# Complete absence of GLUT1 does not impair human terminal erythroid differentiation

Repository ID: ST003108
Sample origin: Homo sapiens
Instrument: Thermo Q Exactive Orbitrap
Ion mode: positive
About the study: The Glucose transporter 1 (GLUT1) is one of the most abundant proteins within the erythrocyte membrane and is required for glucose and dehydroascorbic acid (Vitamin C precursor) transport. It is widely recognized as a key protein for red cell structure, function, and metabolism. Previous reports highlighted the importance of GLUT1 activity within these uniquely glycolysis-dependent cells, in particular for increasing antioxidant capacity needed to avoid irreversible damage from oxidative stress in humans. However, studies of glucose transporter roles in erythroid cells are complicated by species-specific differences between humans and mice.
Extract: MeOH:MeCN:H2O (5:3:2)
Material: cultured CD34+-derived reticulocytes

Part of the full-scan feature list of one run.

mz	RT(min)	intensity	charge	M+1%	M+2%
541.3706	2.23	3.1e4	-	-	-
520.4202	2.23	2.8e4	-	-	-
163.1480	2.23	2.6e4	-	-	-
121.1014	2.23	1.4e4	-	-	-
453.3180	2.24	2.0e5	1	23	-
448.3626	2.24	1.7e5	1	25	-
198.1851	2.24	8.7e4	-	-	-
476.3940	2.24	6.3e4	1	30	-
335.2188	2.24	4.3e4	-	-	-
293.1742	2.24	4.2e4	-	-	-
255.1927	2.24	3.0e4	-	-	-
195.1226	2.24	2.6e4	-	-	-
167.0553	2.24	2.7e5	-	-	-
281.0507	2.24	2.7e5	-	-	-
299.0787	2.24	2.2e5	-	-	-
355.0693	2.24	2.0e5	1	24	-
434.1691	2.24	1.9e5	1	31	19
224.0630	2.24	1.9e5	-	-	-
427.0672	2.24	1.0e5	1	29	-
322.0773	2.24	9.8e4	-	-	-
248.0586	2.24	8.6e4	-	-	-
365.1355	2.24	7.2e4	-	-	-
150.0444	2.24	6.8e4	-	-	-
406.1378	2.24	6.7e4	-	-	-
207.0321	2.24	6.2e4	-	-	-
191.0708	2.24	5.2e4	-	-	-
282.0499	2.24	4.7e4	-	-	-
174.0400	2.24	4.4e4	-	-	-
299.0615	2.24	4.3e4	-	-	-
163.0752	2.24	4.3e4	-	-	-
151.0416	2.24	4.3e4	-	-	-
295.2263	2.24	3.7e4	-	-	-
283.0475	2.24	3.5e4	-	-	-
101.0670	2.24	2.9e4	-	-	-
528.3077	2.24	1.4e4	-	-	-
277.2158	2.24	1.4e4	-	-	-
114.0665	2.24	1.3e4	-	-	-
241.2158	2.24	1.1e4	-	-	-
93.0453	2.24	8.3e3	-	-	-
530.2872	2.25	5.7e4	1	29	-
